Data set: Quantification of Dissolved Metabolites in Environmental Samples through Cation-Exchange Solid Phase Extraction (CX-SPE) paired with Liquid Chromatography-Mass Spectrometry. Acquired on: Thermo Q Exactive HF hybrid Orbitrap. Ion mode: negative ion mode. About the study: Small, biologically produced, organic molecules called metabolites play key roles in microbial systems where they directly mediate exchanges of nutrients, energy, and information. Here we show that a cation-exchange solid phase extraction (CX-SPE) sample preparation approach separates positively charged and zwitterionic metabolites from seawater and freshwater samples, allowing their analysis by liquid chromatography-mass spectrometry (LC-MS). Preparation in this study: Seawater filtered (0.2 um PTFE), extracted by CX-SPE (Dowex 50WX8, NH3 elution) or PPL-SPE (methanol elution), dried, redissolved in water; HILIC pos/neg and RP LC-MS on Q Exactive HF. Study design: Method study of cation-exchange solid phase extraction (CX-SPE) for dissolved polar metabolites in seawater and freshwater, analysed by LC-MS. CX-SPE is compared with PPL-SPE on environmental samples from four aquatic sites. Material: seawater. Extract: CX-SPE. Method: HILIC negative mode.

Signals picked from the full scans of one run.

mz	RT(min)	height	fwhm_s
156.996	2.45	3.2e5	20
227.339	2.47	4.7e4	9
167.997	2.48	3.2e5	19
210.932	2.50	7.6e4	21
84.027	2.50	5.2e4	35
211.062	2.50	4.0e4	16
93.008	2.51	2.3e5	23
135.067	2.51	2.1e5	18
170.061	2.51	1.6e5	28
202.074	2.51	1.5e5	23
69.008	2.51	1.3e5	4
167.053	2.51	1.3e5	25
216.089	2.51	1.2e5	18
187.073	2.51	8.3e4	9
120.019	2.51	7.9e4	7
138.030	2.51	7.8e4	8
179.057	2.51	6.3e4	28
76.003	2.51	6.3e4	15
87.019	2.51	5.5e4	22
122.024	2.51	4.8e4	20
101.035	2.51	4.8e4	48
172.071	2.51	4.5e4	23
160.070	2.51	4.3e4	19
214.109	2.51	4.2e4	22
93.018	2.51	3.9e4	45
123.067	2.53	2.0e5	6
84.019	2.53	1.3e5	6
147.056	2.53	5.5e4	12
218.105	2.53	5.2e4	7
178.062	2.53	4.8e4	14
176.094	2.53	4.8e4	19
96.969	2.53	4.6e4	97
111.008	2.54	4.3e4	60
119.061	2.56	1.8e5	10
183.067	2.56	1.6e5	21
160.051	2.56	1.4e5	21
119.024	2.56	1.4e5	9
255.101	2.56	7.4e4	23
241.085	2.56	7.3e4	9
134.059	2.56	7.0e4	32
